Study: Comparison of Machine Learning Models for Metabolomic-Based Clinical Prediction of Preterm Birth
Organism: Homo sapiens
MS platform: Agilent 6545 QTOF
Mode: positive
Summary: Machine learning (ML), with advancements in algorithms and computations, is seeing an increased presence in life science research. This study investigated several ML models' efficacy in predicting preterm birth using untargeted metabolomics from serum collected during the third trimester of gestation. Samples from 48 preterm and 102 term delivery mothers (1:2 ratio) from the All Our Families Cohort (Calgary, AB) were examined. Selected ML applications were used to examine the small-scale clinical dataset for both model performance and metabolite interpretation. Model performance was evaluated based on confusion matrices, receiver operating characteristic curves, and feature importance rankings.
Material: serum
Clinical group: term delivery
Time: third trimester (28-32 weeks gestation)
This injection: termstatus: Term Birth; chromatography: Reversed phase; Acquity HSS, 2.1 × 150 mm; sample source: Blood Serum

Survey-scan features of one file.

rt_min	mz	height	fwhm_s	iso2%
2.24	99.044	4.4e3	7	-
2.24	139.036	3.1e3	8	-
2.24	277.065	1.7e3	5	-
2.25	120.042	8.2e2	7	-
2.26	98.518	1.8e3	8	-
2.26	98.059	9.5e2	7	-
2.27	167.056	2.2e3	7	-
2.28	240.083	2.0e3	9	-
2.28	204.123	2.5e3	7	-
2.32	247.128	1.6e3	7	-
2.37	152.068	1.7e3	16	-
2.38	127.038	1.7e3	8	-
2.38	214.117	1.1e3	8	-
2.38	228.969	7.8e2	26	-
2.38	149.020	3.7e3	7	-
2.39	155.068	7.9e2	11	-
2.39	204.092	7.9e2	9	-
2.40	122.964	1.5e3	162	-
2.40	142.938	8.1e2	48	-
2.42	188.127	1.7e3	14	-
2.42	228.088	1.3e3	28	-
2.42	102.091	9.7e2	6	-
2.43	174.112	9.2e2	7	-
2.44	111.091	3.9e3	6	-
2.45	242.099	1.2e3	14	-
2.45	246.102	1.1e3	12	-
2.45	211.094	7.9e2	10	-
2.45	229.104	1.1e3	14	-
2.47	136.075	1.7e3	7	-
2.47	61.007	9.7e2	40	-
2.47	177.948	8.2e2	17	-
2.47	279.100	7.7e2	9	-
2.48	138.091	4.2e3	6	-
2.48	202.143	3.2e3	8	-
2.48	163.034	2.3e3	6	-
2.48	192.065	2.2e3	8	-
2.48	158.087	7.7e2	6	-
2.49	235.136	2.4e3	11	-
2.50	94.065	1.1e3	8	-
2.50	146.059	7.6e2	8	-
2.50	223.082	1.2e3	9	-
2.51	169.047	4.6e3	9	-
2.51	126.055	1.3e3	7	-
2.52	334.172	1.3e3	8	-
2.53	256.115	1.1e3	11	-
2.54	226.105	1.2e3	6	-
2.54	287.109	9.7e2	9	-
2.54	191.079	9.6e2	8	-
2.54	215.052	8.2e2	12	-
2.54	319.135	7.5e2	7	-
2.55	305.084	1.2e3	9	-
2.55	118.065	2.1e3	8	-
2.55	119.073	1.8e3	7	-
2.55	105.044	9.5e2	7	-
2.56	77.038	5.3e3	7	-
2.56	172.097	2.7e3	6	-
2.56	283.164	2.0e3	8	-
2.56	250.038	1.5e3	7	-
2.56	210.050	4.2e3	7	-
2.57	102.046	3.0e3	7	-
2.58	105.070	1.7e3	8	-
2.58	93.070	3.0e3	7	-
2.58	225.123	8.4e2	12	-
2.58	148.075	7.5e2	7	-
2.59	167.067	1.8e3	13	-
2.59	350.119	7.8e2	8	-
2.59	282.118	2.4e3	5	-
2.60	324.160	1.7e3	7	-
2.60	273.093	1.2e3	12	-
2.60	92.535	9.2e2	6	-
2.60	329.140	8.2e2	17	-
2.61	243.083	4.4e3	9	-
2.61	211.057	1.7e3	13	-
2.61	471.229	1.3e3	7	-
2.61	279.130	1.1e3	7	-
2.62	185.078	4.0e3	12	-
2.62	189.043	1.8e3	6	-
2.62	118.046	1.1e3	5	-
2.63	175.107	2.1e3	8	-
2.63	306.149	1.8e3	30	-
2.63	87.080	8.1e2	5	-
2.64	310.127	1.8e3	16	-
2.65	328.138	5.4e3	17	-
2.66	203.052	1.9e3	8	-
2.69	114.091	2.7e3	8	-
2.69	158.117	3.4e3	6	-
2.70	173.080	3.0e3	10	-
2.70	285.177	2.1e3	6	-
2.70	159.065	1.7e3	8	-
2.71	204.123	3.3e3	6	-
2.72	90.091	4.2e3	8	-
2.72	116.071	1.2e3	13	-
2.72	239.077	1.0e3	6	-
2.73	106.041	7.9e2	8	-
2.74	261.058	1.8e3	6	-
2.76	181.094	1.8e3	13	-
2.76	180.101	1.4e3	5	-
2.76	303.103	8.4e2	8	-
2.77	231.083	1.8e3	9	-
2.77	193.046	9.1e2	10	-
